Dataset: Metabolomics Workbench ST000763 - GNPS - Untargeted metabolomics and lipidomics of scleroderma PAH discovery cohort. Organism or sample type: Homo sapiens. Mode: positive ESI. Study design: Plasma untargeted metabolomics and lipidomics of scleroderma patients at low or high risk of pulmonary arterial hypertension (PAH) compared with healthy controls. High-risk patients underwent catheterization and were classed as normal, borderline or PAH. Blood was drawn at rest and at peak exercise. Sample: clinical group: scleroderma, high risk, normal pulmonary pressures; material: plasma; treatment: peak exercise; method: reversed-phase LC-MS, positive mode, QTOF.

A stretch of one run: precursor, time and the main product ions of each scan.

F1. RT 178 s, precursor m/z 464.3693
{"mz": [59.0647, 74.0983, 88.1170, 100.1052, 102.1269, 111.0835, 133.0872, 171.1356, 183.2123, 184.0768, 223.0688, 264.1610, 279.1406, 280.1225, 303.1749, 309.1977, 341.0237, 363.1971, 365.1822, 365.2092, 377.2533, 381.1805, 381.1943, 404.2234, 417.3243, 419.3234, 429.0775, 429.3304, 447.1156, 447.1848], "intensity": [121, 813, 382, 118, 159, 42, 151, 309, 53, 374, 353, 192, 66, 198, 457, 139, 291, 300, 376, 301, 688, 77, 154, 237, 80, 161, 489, 734, 999, 833]}

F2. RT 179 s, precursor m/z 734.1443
{"mz": [616.1746, 638.1567, 674.2253, 734.1445], "intensity": [999, 111, 181, 87]}

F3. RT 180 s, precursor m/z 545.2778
{"mz": [183.0416, 229.0028, 379.1108, 435.1682, 545.2791], "intensity": [157, 318, 136, 999, 481]}

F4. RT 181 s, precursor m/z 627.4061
{"mz": [219.1741, 434.3745, 610.4014, 616.1874, 627.4125], "intensity": [999, 49, 134, 70, 762]}

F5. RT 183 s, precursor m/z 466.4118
{"mz": [89.0621, 100.1101, 133.0879, 239.1478, 239.1597, 312.3147, 406.2204, 431.3394, 448.3371, 449.1175, 449.1877, 449.3813, 466.4108], "intensity": [83, 47, 171, 107, 72, 42, 82, 55, 40, 40, 111, 999, 932]}

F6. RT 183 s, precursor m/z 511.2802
{"mz": [59.0610, 59.0685, 104.1022, 119.0839, 142.9357, 494.4223, 511.2803], "intensity": [44, 33, 43, 15, 291, 126, 999]}

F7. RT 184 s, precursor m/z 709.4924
{"mz": [100.1112, 184.0736, 364.2787, 605.2854, 610.4093, 649.2222, 649.3121, 649.4075, 649.4434, 709.4823], "intensity": [80, 75, 15, 19, 10, 29, 29, 39, 39, 999]}

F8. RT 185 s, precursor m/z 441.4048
{"mz": [100.1133, 323.2270, 381.1873, 381.2342, 381.2707, 383.3022, 406.3757, 441.4059], "intensity": [376, 999, 90, 61, 227, 56, 135, 504]}

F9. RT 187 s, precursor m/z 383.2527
{"mz": [323.2255, 383.2516], "intensity": [999, 416]}

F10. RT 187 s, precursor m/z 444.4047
{"mz": [100.1133, 309.2101, 310.2137, 323.2256, 324.2284, 384.2527, 399.2451, 444.4017], "intensity": [570, 70, 159, 347, 999, 248, 48, 296]}

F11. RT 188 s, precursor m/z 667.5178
{"mz": [309.2105, 323.2260, 383.2488, 607.4926, 667.5179], "intensity": [181, 292, 40, 267, 999]}

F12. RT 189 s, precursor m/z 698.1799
{"mz": [521.1382, 594.1675, 638.1569, 656.1622, 698.1782], "intensity": [118, 163, 999, 48, 438]}
